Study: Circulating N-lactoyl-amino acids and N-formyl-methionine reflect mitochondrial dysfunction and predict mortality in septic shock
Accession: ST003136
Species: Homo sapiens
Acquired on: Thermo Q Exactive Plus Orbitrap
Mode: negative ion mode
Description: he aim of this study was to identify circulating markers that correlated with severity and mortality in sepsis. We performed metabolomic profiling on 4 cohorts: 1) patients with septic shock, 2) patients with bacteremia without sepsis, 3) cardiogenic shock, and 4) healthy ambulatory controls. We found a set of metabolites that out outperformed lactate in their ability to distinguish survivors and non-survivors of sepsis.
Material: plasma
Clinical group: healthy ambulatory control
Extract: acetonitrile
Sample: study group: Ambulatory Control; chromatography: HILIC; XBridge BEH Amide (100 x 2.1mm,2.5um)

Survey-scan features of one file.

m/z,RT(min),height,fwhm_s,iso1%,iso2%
443.046,4.81,4.0e4,5,-,-
132.030,4.81,3.4e4,6,-,-
94.030,4.81,3.1e4,37,-,-
129.038,4.83,4.4e5,5,-,-
339.092,4.83,4.2e5,7,8,-
196.061,4.83,1.5e5,6,-,-
192.029,4.83,7.5e4,7,-,-
171.066,4.83,7.5e4,9,-,-
182.050,4.83,5.6e4,8,-,-
134.028,4.85,6.6e5,5,-,-
476.025,4.85,4.5e5,4,-,-
156.053,4.85,2.4e5,16,-,-
296.135,4.85,1.6e5,6,-,-
623.022,4.85,1.5e5,6,-,-
327.063,4.85,1.1e5,7,-,-
156.064,4.85,1.0e5,5,-,-
100.004,4.85,9.1e4,81,-,-
379.069,4.85,8.9e4,12,-,-
355.013,4.85,4.9e4,8,-,-
181.000,4.85,3.2e4,12,-,-
365.089,4.85,3.2e4,6,-,-
171.020,4.85,3.0e4,27,-,-
307.047,4.87,8.2e5,7,-,-
191.108,4.87,8.0e5,8,14,-
198.075,4.87,4.7e5,6,-,-
543.015,4.87,2.8e5,7,-,-
144.066,4.87,2.4e5,7,-,-
235.097,4.87,2.0e5,8,24,-
136.891,4.87,1.4e5,8,-,-
275.032,4.87,1.3e5,9,-,-
487.981,4.87,6.3e4,6,-,-
316.045,4.87,5.8e4,14,-,-
135.895,4.87,5.0e4,8,-,-
343.995,4.87,4.8e4,14,-,-
84.046,4.87,4.2e4,5,-,-
142.041,4.87,3.2e4,15,-,-
134.895,4.89,4.8e5,7,-,-
227.960,4.89,4.2e5,6,-,-
257.078,4.89,2.2e5,5,-,-
501.047,4.89,1.5e5,5,-,-
132.868,4.89,1.3e5,14,-,-
374.036,4.89,1.2e5,5,-,-
174.077,4.89,1.0e5,7,-,-
345.097,4.89,9.2e4,5,-,-
134.865,4.89,6.3e4,11,-,-
104.036,4.89,6.0e4,7,-,-
250.020,4.89,5.6e4,6,-,-
132.020,4.89,5.4e4,51,-,-
104.044,4.89,3.7e4,11,-,-
122.036,4.89,3.6e4,15,-,-
284.078,4.89,3.6e4,8,-,-
156.005,4.89,3.6e4,19,-,-
499.051,4.91,7.9e5,6,-,-
521.033,4.91,6.1e5,7,-,-
624.066,4.91,3.0e5,5,-,-
749.080,4.91,2.3e5,5,-,-
646.048,4.91,2.0e5,6,-,-
771.062,4.91,2.0e5,6,-,-
175.018,4.91,1.4e5,6,-,-
114.936,4.91,1.1e5,15,-,-
793.045,4.91,1.1e5,6,-,-
523.028,4.91,1.0e5,6,-,-
223.932,4.91,9.5e4,6,-,-
351.074,4.91,8.7e4,11,-,-
337.095,4.91,7.9e4,8,-,-
256.236,4.91,7.7e4,53,-,-
326.041,4.91,5.2e4,7,-,-
361.007,4.91,4.4e4,14,-,-
137.024,4.91,4.2e4,13,-,-
408.044,4.91,4.1e4,5,-,-
557.075,4.91,3.8e4,5,-,-
130.087,4.93,5.3e5,19,-,-
273.000,4.93,2.9e5,9,-,-
286.978,4.93,2.7e5,9,-,-
292.140,4.93,2.0e5,16,-,-
298.160,4.93,1.9e5,14,-,-
396.018,4.93,1.5e5,7,-,-
211.098,4.93,1.3e5,12,-,-
423.175,4.93,1.2e5,5,-,-
185.057,4.93,1.2e5,6,-,-
417.155,4.93,1.2e5,5,-,-
668.030,4.93,1.2e5,6,-,-
229.083,4.93,9.6e4,5,-,-
357.110,4.93,9.5e4,5,-,-
482.124,4.93,8.3e4,5,-,-
334.095,4.93,7.9e4,7,-,-
545.011,4.93,7.2e4,6,-,-
690.011,4.93,6.7e4,6,-,-
380.102,4.93,6.5e4,4,-,-
116.113,4.93,6.4e4,7,-,-
127.987,4.93,5.3e4,5,-,-
273.008,4.93,5.0e4,7,-,-
310.009,4.93,4.9e4,7,-,-
419.996,4.93,4.8e4,7,-,-
288.975,4.93,4.0e4,7,-,-
204.088,4.93,3.1e4,6,-,-
130.051,4.95,5.2e5,6,-,-
169.062,4.95,4.0e5,11,-,-
164.000,4.95,2.1e5,11,-,-
297.973,4.95,7.1e4,7,-,-
